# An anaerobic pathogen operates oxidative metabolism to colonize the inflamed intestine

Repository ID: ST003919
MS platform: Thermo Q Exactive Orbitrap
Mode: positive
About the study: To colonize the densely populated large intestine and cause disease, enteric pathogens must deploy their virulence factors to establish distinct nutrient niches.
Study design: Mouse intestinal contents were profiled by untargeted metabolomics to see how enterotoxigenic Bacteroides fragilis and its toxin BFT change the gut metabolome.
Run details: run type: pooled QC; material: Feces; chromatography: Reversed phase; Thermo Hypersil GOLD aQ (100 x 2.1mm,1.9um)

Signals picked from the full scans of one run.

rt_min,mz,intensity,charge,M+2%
1.41,212.0917,9.2e5,-,-
1.41,260.1243,9.2e5,-,-
1.41,370.1973,9.2e5,-,-
1.41,276.1556,9.0e5,-,-
1.41,238.1475,9.0e5,-,-
1.41,223.6342,8.6e5,-,-
1.41,391.1458,8.5e5,-,-
1.41,224.1397,8.4e5,-,-
1.41,341.1723,8.3e5,-,-
1.41,319.1607,8.2e5,-,-
1.41,356.1552,8.2e5,-,-
1.41,245.6289,8.1e5,-,-
1.41,218.1038,8.0e5,-,-
1.41,326.1821,7.9e5,-,-
1.41,198.0761,7.9e5,-,-
1.41,310.1393,7.8e5,-,-
1.41,171.1493,7.5e5,-,-
1.41,292.1501,7.2e5,-,-
1.41,384.1879,7.2e5,-,-
1.41,266.6581,7.2e5,-,-
1.41,360.1398,6.9e5,-,-
1.41,270.1551,6.8e5,-,-
1.41,214.1187,6.7e5,-,-
1.41,373.1712,6.6e5,-,-
1.41,176.1282,6.5e5,-,-
1.41,226.0712,6.4e5,-,-
1.41,199.1078,6.1e5,-,-
1.41,298.1760,5.9e5,-,-
1.41,176.0919,5.8e5,-,-
1.41,209.6367,5.8e5,-,-
1.41,302.0984,5.6e5,-,-
1.41,286.6920,5.5e5,-,-
1.41,449.1515,5.4e5,-,-
1.41,202.6289,5.4e5,-,-
1.41,201.1236,5.2e5,-,-
1.41,294.1183,5.1e5,-,-
1.41,238.6395,5.0e5,-,-
1.41,360.1037,4.9e5,-,-
1.41,273.1738,4.9e5,-,-
1.41,320.1085,4.9e5,-,-
1.41,126.0663,4.9e5,-,-
1.41,377.1667,4.7e5,-,-
1.41,271.1288,4.5e5,-,-
1.41,418.1931,4.4e5,-,-
1.41,319.1505,4.4e5,-,-
1.41,152.0707,4.0e5,-,-
1.41,216.1346,4.0e5,-,-
1.41,462.1831,3.9e5,-,-
1.41,342.1658,3.9e5,-,-
1.41,405.1616,3.7e5,-,-
1.41,378.1507,3.7e5,-,-
1.41,298.1399,3.3e5,-,-
1.42,217.1185,2.7e6,-,-
1.42,170.0813,2.6e6,-,-
1.42,384.1514,2.5e6,-,-
1.42,361.2444,2.4e6,-,-
1.42,260.1969,2.3e6,-,-
1.42,202.1186,2.0e6,-,-
1.42,283.1288,2.0e6,-,-
1.42,359.1560,1.9e6,-,-
1.42,208.0639,1.9e6,-,-
1.42,274.0921,1.8e6,-,-
1.42,315.1661,1.7e6,-,-
1.42,208.6345,1.5e6,-,-
1.42,375.1508,1.5e6,-,-
1.42,144.1020,1.5e6,-,-
1.42,240.0979,1.4e6,-,-
1.42,209.1266,1.4e6,-,-
1.42,322.0797,1.3e6,-,-
1.42,252.1704,1.3e6,-,-
1.42,432.1728,1.1e6,-,-
1.42,176.0554,1.0e6,-,-
1.42,227.1027,1.0e6,-,-
1.42,320.1452,1.0e6,-,-
1.42,227.1391,9.6e5,-,-
1.42,233.1134,9.4e5,-,-
1.42,231.1398,9.2e5,-,-
1.42,300.1193,8.3e5,-,-
1.42,248.1495,8.2e5,-,-
1.42,252.1448,7.5e5,-,-
1.42,291.0822,7.5e5,-,-
1.42,259.1404,7.4e5,-,-
1.42,430.1570,7.3e5,-,-
1.42,254.1136,6.7e5,-,-
1.42,257.1131,6.6e5,-,-
1.42,262.1288,6.5e5,-,-
1.42,316.1502,6.4e5,-,-
1.42,220.1185,6.2e5,-,-
1.42,461.2718,6.1e5,-,-
1.42,283.1399,6.0e5,-,-
1.42,330.1658,6.0e5,-,-
1.42,316.1139,5.8e5,-,-
1.42,114.0550,5.5e5,-,-
1.42,416.1776,5.5e5,-,-
1.42,218.1141,5.4e5,-,-
1.42,244.6210,5.3e5,-,-
1.42,243.1340,5.2e5,-,-
1.42,521.1723,4.9e5,-,-
1.42,277.1032,4.9e5,-,-
1.42,349.1609,4.8e5,-,-
1.42,170.6027,4.8e5,-,-
1.42,418.2659,4.8e5,-,-
1.42,213.0871,4.7e5,-,-
1.42,318.1660,4.7e5,-,-
1.42,315.1295,4.6e5,-,-
1.42,432.2448,4.2e5,-,-
1.42,97.0286,4.1e5,-,-
1.42,200.0554,4.0e5,-,-
1.42,85.0289,3.8e5,-,-
1.42,284.1242,3.7e5,-,-
1.42,446.1878,3.6e5,-,-
1.42,354.1642,3.5e5,-,-
1.42,158.0449,3.4e5,-,-
1.42,360.1873,3.4e5,-,-
1.42,403.2300,3.3e5,-,-
1.43,173.1161,2.5e6,-,-
1.43,158.0925,2.4e6,-,-
1.43,238.1551,1.7e6,-,-
1.43,215.1027,1.6e6,-,-
1.43,515.2098,1.5e6,-,-
1.43,264.0979,7.5e5,-,-
1.43,232.1407,6.5e5,-,-
1.43,138.0551,3.2e5,-,-
1.44,365.1821,1.7e6,-,-
1.44,186.1238,1.5e6,-,-
1.44,256.0928,1.4e6,-,-
1.44,183.0947,8.6e5,-,-
1.44,226.1075,5.7e5,-,-
1.44,216.0979,5.3e5,-,-
1.44,460.1673,4.5e5,-,-
1.47,236.1130,2.4e6,-,-
1.47,291.1550,2.0e6,-,-
1.47,346.1245,1.6e6,1,-
1.47,148.0967,1.6e6,-,-
1.47,162.0762,1.3e6,-,-
1.47,188.1213,1.1e6,-,-
1.47,341.1454,9.9e5,-,-
1.47,231.1451,8.1e5,-,-
1.47,402.2463,7.8e5,-,-
1.47,184.1082,7.8e5,-,-
1.47,243.6372,6.9e5,-,-
1.47,428.1412,4.9e5,-,-
1.47,334.1132,4.9e5,-,-
1.47,186.0762,3.9e5,-,-
1.47,545.2201,3.9e5,-,-
1.49,289.1506,2.7e6,-,-
1.49,359.2400,2.7e6,-,-
1.49,269.1496,2.3e6,-,-
1.49,374.1193,1.8e6,-,-
1.49,172.0605,1.6e6,-,-
1.49,389.2391,1.6e6,-,-
1.49,212.1031,1.2e6,-,-
1.49,212.0530,1.1e6,-,-
1.49,288.1918,9.5e5,-,-
1.49,362.1555,5.8e5,-,-
1.49,391.7294,4.7e5,-,-
1.49,285.6658,4.6e5,-,-
1.49,183.0780,3.8e5,-,-
1.49,287.1238,3.6e5,-,-
1.49,261.4888,3.3e5,-,-
1.50,119.0492,2.0e6,-,-
1.50,147.0441,1.7e6,-,-
1.50,401.1668,1.5e6,-,-
1.50,91.0545,1.3e6,-,-
1.50,223.1423,1.2e6,-,-
1.50,445.2769,1.1e6,-,-
1.50,460.2765,1.0e6,-,-
1.50,83.0609,7.3e5,-,-
1.50,272.1241,6.8e5,-,-
1.50,226.0571,6.0e5,-,-
1.50,90.5262,5.8e5,-,-
1.50,344.1342,4.9e5,-,-
1.50,209.0306,4.7e5,-,-
1.50,290.1235,4.1e5,-,-
1.50,247.0925,3.8e5,-,-
1.50,403.1460,3.4e5,-,-
1.50,185.0922,3.3e5,-,-
1.52,260.1606,2.7e6,-,-
1.52,136.0619,2.6e6,-,-
1.52,375.1911,1.9e6,1,-
1.52,209.1266,1.8e6,-,-
1.52,402.1603,1.5e6,-,-
1.52,173.1160,1.4e6,-,-
1.52,230.6420,1.4e6,-,-
1.52,282.0834,1.1e6,-,-
1.52,374.2035,9.1e5,1,-
1.52,270.1812,7.1e5,-,-
1.52,216.6446,6.6e5,-,-
1.52,240.0867,6.0e5,-,-
1.52,100.0759,5.8e5,-,-
1.52,431.1412,5.4e5,-,-
1.52,537.2220,5.3e5,2,-
1.52,313.1503,4.8e5,-,-
1.52,205.0708,4.3e5,-,-
1.52,305.0981,3.9e5,-,-
1.52,231.6317,3.6e5,-,-
1.52,432.2816,3.2e5,-,-
1.54,297.1446,2.5e6,-,-
1.54,259.0925,2.3e6,-,-
1.54,375.2236,1.8e6,-,-
